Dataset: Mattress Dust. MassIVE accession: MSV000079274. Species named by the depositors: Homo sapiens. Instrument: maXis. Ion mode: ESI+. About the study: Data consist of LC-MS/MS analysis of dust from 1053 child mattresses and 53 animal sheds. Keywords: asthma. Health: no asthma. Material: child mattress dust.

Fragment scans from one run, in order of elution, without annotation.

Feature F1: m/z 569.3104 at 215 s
mz 568.283 abund 2 | mz 569.313 abund 100

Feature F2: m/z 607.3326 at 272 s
mz 133.062 abund 8 | mz 136.076 abund 15 | mz 137.079 abund 11 | mz 155.083 abund 16 | mz 183.149 abund 20 | mz 185.165 abund 23 | mz 213.087 abund 21 | mz 213.161 abund 19 | mz 214.162 abund 8 | mz 217.134 abund 11 | mz 230.115 abund 100 | mz 231.115 abund 15 | mz 240.174 abund 8 | mz 245.128 abund 17 | mz 252.135 abund 22 | mz 261.125 abund 12 | mz 337.221 abund 34 | mz 365.217 abund 17 | mz 399.200 abund 17 | mz 581.341 abund 8 | mz 594.321 abund 12 | mz 595.320 abund 9

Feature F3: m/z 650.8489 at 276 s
mz 155.081 abund 8 | mz 172.109 abund 6 | mz 173.130 abund 37 | mz 183.150 abund 11 | mz 201.124 abund 42 | mz 213.085 abund 12 | mz 217.135 abund 12 | mz 230.113 abund 100 | mz 231.116 abund 12 | mz 235.144 abund 7 | mz 240.174 abund 10 | mz 245.128 abund 11 | mz 252.134 abund 8 | mz 300.190 abund 19 | mz 337.222 abund 31 | mz 365.217 abund 15 | mz 399.198 abund 8 | mz 402.234 abund 7 | mz 560.303 abund 6 | mz 581.343 abund 8 | mz 594.318 abund 9 | mz 609.348 abund 7

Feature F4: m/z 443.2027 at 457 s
mz 142.940 abund 15 | mz 363.245 abund 7 | mz 370.193 abund 5 | mz 401.170 abund 5 | mz 443.203 abund 100

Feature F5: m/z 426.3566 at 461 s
mz 93.070 abund 3 | mz 95.086 abund 8 | mz 107.087 abund 5 | mz 109.101 abund 4 | mz 133.101 abund 3 | mz 135.117 abund 4 | mz 137.133 abund 4 | mz 307.263 abund 100 | mz 308.266 abund 26 | mz 309.269 abund 4 | mz 426.357 abund 28

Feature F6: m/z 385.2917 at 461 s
mz 255.232 abund 100 | mz 269.246 abund 19 | mz 385.294 abund 5

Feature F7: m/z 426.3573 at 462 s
mz 95.086 abund 5 | mz 109.102 abund 5 | mz 123.116 abund 4 | mz 307.263 abund 100 | mz 308.267 abund 20 | mz 426.355 abund 14

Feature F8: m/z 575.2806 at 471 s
mz 133.089 abund 5 | mz 277.213 abund 6 | mz 455.339 abund 13 | mz 495.324 abund 6 | mz 575.282 abund 100

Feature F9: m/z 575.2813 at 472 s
mz 193.052 abund 5 | mz 455.333 abund 9 | mz 495.321 abund 6 | mz 575.281 abund 100

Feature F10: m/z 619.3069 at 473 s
mz 499.359 abund 9 | mz 619.308 abund 100

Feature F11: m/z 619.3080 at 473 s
mz 233.189 abund 2 | mz 499.362 abund 11 | mz 500.362 abund 4 | mz 539.357 abund 1 | mz 619.308 abund 100

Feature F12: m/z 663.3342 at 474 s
mz 543.381 abund 6 | mz 544.393 abund 2 | mz 663.335 abund 100

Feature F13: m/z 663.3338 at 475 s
mz 543.383 abund 6 | mz 663.334 abund 100

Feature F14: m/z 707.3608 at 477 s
mz 587.407 abund 5 | mz 605.420 abund 4 | mz 606.422 abund 3 | mz 707.361 abund 100

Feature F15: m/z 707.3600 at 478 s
mz 587.405 abund 7 | mz 605.433 abund 4 | mz 606.424 abund 5 | mz 607.430 abund 5 | mz 707.359 abund 100

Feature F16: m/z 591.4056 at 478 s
mz 589.307 abund 7 | mz 591.406 abund 100

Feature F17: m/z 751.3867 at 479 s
mz 283.265 abund 4 | mz 402.354 abund 4 | mz 651.454 abund 7 | mz 751.384 abund 100

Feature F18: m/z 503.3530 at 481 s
mz 379.150 abund 6 | mz 433.192 abund 6 | mz 501.254 abund 7 | mz 503.355 abund 100

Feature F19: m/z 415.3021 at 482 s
mz 132.103 abund 22 | mz 295.266 abund 9 | mz 296.259 abund 5 | mz 309.278 abund 26 | mz 310.280 abund 8 | mz 413.179 abund 6 | mz 415.301 abund 100

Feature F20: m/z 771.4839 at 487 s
mz 771.482 abund 100

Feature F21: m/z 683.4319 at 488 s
mz 683.431 abund 100

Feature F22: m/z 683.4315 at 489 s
mz 683.432 abund 100

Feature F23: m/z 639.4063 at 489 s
mz 639.406 abund 100

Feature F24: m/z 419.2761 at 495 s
mz 127.037 abund 2 | mz 155.070 abund 2 | mz 171.063 abund 2 | mz 232.088 abund 2 | mz 293.135 abund 5 | mz 297.278 abund 25 | mz 298.282 abund 15 | mz 299.286 abund 3 | mz 416.371 abund 3 | mz 417.377 abund 2 | mz 419.276 abund 100

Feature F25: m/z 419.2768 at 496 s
mz 127.037 abund 2 | mz 155.069 abund 1 | mz 171.063 abund 1 | mz 293.136 abund 4 | mz 294.137 abund 1 | mz 297.278 abund 15 | mz 298.281 abund 10 | mz 299.284 abund 1 | mz 333.164 abund 3 | mz 417.378 abund 1 | mz 419.276 abund 100

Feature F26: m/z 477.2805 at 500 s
mz 189.041 abund 7 | mz 213.076 abund 6 | mz 477.280 abund 100

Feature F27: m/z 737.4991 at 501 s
mz 737.500 abund 100

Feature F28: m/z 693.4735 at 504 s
mz 693.472 abund 100

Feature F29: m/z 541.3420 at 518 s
mz 105.069 abund 4 | mz 144.077 abund 5 | mz 166.092 abund 8 | mz 177.110 abund 5 | mz 199.132 abund 4 | mz 269.244 abund 4 | mz 283.261 abund 12 | mz 333.193 abund 7 | mz 340.320 abund 28 | mz 538.830 abund 7 | mz 541.341 abund 100

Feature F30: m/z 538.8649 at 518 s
mz 133.085 abund 77 | mz 144.078 abund 24 | mz 177.115 abund 22 | mz 188.102 abund 23 | mz 283.260 abund 27 | mz 289.155 abund 21 | mz 333.185 abund 27 | mz 340.322 abund 100 | mz 341.325 abund 25

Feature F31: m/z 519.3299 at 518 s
mz 133.088 abund 5 | mz 144.079 abund 8 | mz 162.989 abund 6 | mz 166.090 abund 4 | mz 177.109 abund 6 | mz 188.101 abund 7 | mz 289.168 abund 6 | mz 333.187 abund 9 | mz 359.209 abund 4 | mz 375.197 abund 4 | mz 377.212 abund 5 | mz 517.365 abund 25 | mz 519.330 abund 100

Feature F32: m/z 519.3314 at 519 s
mz 133.086 abund 5 | mz 177.112 abund 7 | mz 289.167 abund 4 | mz 333.188 abund 5 | mz 377.209 abund 5 | mz 421.240 abund 6 | mz 516.321 abund 5 | mz 517.370 abund 17 | mz 519.330 abund 100

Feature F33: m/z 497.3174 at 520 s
mz 144.078 abund 6 | mz 166.087 abund 4 | mz 177.112 abund 9 | mz 289.163 abund 6 | mz 333.187 abund 5 | mz 377.216 abund 4 | mz 399.265 abund 4 | mz 421.252 abund 6 | mz 494.813 abund 9 | mz 497.318 abund 100

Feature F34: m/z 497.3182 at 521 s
mz 133.084 abund 7 | mz 144.078 abund 6 | mz 166.094 abund 5 | mz 177.115 abund 7 | mz 289.160 abund 4 | mz 333.187 abund 7 | mz 377.213 abund 6 | mz 494.816 abund 7 | mz 495.316 abund 6 | mz 497.317 abund 100

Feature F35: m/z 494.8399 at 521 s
mz 133.087 abund 79 | mz 144.077 abund 92 | mz 166.090 abund 52 | mz 177.114 abund 100 | mz 289.160 abund 44 | mz 333.191 abund 91 | mz 377.218 abund 54 | mz 481.255 abund 52

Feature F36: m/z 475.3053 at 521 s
mz 133.086 abund 5 | mz 311.292 abund 17 | mz 312.302 abund 10 | mz 437.237 abund 7 | mz 472.804 abund 5 | mz 473.337 abund 19 | mz 475.304 abund 100

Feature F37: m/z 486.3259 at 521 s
mz 133.086 abund 50 | mz 160.077 abund 33 | mz 309.279 abund 39 | mz 311.293 abund 100 | mz 312.297 abund 39 | mz 430.393 abund 62

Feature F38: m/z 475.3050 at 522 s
mz 133.081 abund 7 | mz 177.112 abund 10 | mz 289.156 abund 6 | mz 311.293 abund 21 | mz 312.293 abund 12 | mz 419.220 abund 6 | mz 472.795 abund 9 | mz 473.347 abund 17 | mz 475.303 abund 100

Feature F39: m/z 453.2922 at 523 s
mz 133.084 abund 20 | mz 177.111 abund 9 | mz 333.187 abund 11 | mz 370.305 abund 13 | mz 450.278 abund 13 | mz 453.292 abund 100

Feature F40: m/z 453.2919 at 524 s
mz 144.079 abund 14 | mz 370.298 abund 11 | mz 377.203 abund 10 | mz 450.780 abund 13 | mz 453.293 abund 100

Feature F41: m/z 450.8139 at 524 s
mz 333.188 abund 4 | mz 369.297 abund 100 | mz 370.299 abund 27 | mz 371.304 abund 5 | mz 437.239 abund 4

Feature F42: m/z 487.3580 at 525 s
mz 309.280 abund 5 | mz 311.293 abund 11 | mz 312.301 abund 5 | mz 430.388 abund 4 | mz 487.359 abund 100

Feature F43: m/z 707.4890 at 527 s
mz 707.492 abund 100

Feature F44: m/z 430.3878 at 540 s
mz 283.262 abund 67 | mz 284.265 abund 19 | mz 297.276 abund 9 | mz 309.278 abund 5 | mz 311.294 abund 100 | mz 312.295 abund 36 | mz 430.386 abund 16

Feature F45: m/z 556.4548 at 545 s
mz 199.134 abund 75 | mz 200.136 abund 9 | mz 283.263 abund 100 | mz 284.265 abund 29 | mz 311.291 abund 5 | mz 556.453 abund 27

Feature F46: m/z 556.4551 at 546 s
mz 109.100 abund 5 | mz 199.134 abund 72 | mz 200.136 abund 9 | mz 283.263 abund 100 | mz 284.266 abund 25 | mz 556.455 abund 17

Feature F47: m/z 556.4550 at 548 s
mz 199.133 abund 69 | mz 200.135 abund 12 | mz 283.262 abund 100 | mz 284.265 abund 19 | mz 285.268 abund 3 | mz 556.452 abund 22

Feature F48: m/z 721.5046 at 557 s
mz 721.502 abund 100

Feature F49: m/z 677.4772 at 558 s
mz 677.399 abund 2 | mz 677.477 abund 100

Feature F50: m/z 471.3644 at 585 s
mz 311.294 abund 20 | mz 471.363 abund 100

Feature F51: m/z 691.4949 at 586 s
mz 133.085 abund 2 | mz 691.493 abund 100

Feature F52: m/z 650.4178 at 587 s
mz 177.111 abund 6 | mz 333.191 abund 5 | mz 377.207 abund 6 | mz 647.466 abund 95 | mz 648.472 abund 51 | mz 650.421 abund 100

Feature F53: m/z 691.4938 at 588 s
mz 691.494 abund 100

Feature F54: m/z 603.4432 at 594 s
mz 543.295 abund 2 | mz 603.442 abund 100

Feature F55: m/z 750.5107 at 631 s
mz 133.087 abund 83 | mz 144.077 abund 100 | mz 166.089 abund 84 | mz 177.112 abund 66 | mz 178.116 abund 36 | mz 188.103 abund 24 | mz 221.138 abund 52 | mz 232.133 abund 24 | mz 377.216 abund 44 | mz 419.233 abund 30 | mz 515.344 abund 26 | mz 543.381 abund 26

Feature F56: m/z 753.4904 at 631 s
mz 133.087 abund 12 | mz 144.079 abund 22 | mz 166.091 abund 12 | mz 177.111 abund 15 | mz 188.097 abund 10 | mz 753.488 abund 100

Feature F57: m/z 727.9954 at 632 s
mz 133.085 abund 56 | mz 144.078 abund 100 | mz 166.091 abund 65 | mz 177.113 abund 93 | mz 188.104 abund 59 | mz 210.113 abund 28 | mz 221.142 abund 41 | mz 232.133 abund 30 | mz 377.214 abund 45 | mz 421.236 abund 30 | mz 422.243 abund 28

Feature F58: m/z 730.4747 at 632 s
mz 131.071 abund 3 | mz 133.086 abund 8 | mz 144.077 abund 8 | mz 166.091 abund 5 | mz 177.114 abund 8 | mz 333.191 abund 5 | mz 377.211 abund 4 | mz 421.244 abund 3 | mz 457.308 abund 3 | mz 463.256 abund 3 | mz 485.335 abund 3 | mz 730.475 abund 100

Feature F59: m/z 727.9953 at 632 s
mz 133.087 abund 72 | mz 144.077 abund 100 | mz 146.098 abund 27 | mz 166.089 abund 73 | mz 177.113 abund 86 | mz 188.104 abund 66 | mz 210.117 abund 25 | mz 221.135 abund 42 | mz 232.128 abund 26 | mz 265.164 abund 23 | mz 297.312 abund 23 | mz 333.188 abund 26 | mz 336.248 abund 25 | mz 377.213 abund 33 | mz 421.241 abund 31 | mz 701.382 abund 24

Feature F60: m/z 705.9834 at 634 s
mz 133.087 abund 100 | mz 134.089 abund 16 | mz 144.078 abund 74 | mz 166.094 abund 41 | mz 177.114 abund 46 | mz 178.116 abund 14 | mz 188.103 abund 28 | mz 210.117 abund 14 | mz 221.139 abund 27 | mz 333.188 abund 36 | mz 358.777 abund 24 | mz 377.212 abund 27 | mz 421.241 abund 13 | mz 486.343 abund 16 | mz 515.364 abund 18 | mz 569.311 abund 15

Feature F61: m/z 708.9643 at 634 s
mz 133.086 abund 9 | mz 144.076 abund 6 | mz 166.091 abund 11 | mz 177.115 abund 11 | mz 188.103 abund 3 | mz 254.142 abund 3 | mz 333.183 abund 3 | mz 377.214 abund 7 | mz 429.285 abund 3 | mz 523.273 abund 3 | mz 708.963 abund 100

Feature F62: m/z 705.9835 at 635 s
mz 133.087 abund 98 | mz 144.076 abund 55 | mz 166.089 abund 87 | mz 177.112 abund 100 | mz 188.109 abund 89 | mz 210.117 abund 29 | mz 221.139 abund 41 | mz 377.213 abund 47 | mz 507.275 abund 32

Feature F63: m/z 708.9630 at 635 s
mz 133.088 abund 12 | mz 144.081 abund 8 | mz 166.086 abund 4 | mz 177.112 abund 9 | mz 188.102 abund 10 | mz 377.214 abund 5 | mz 708.963 abund 100
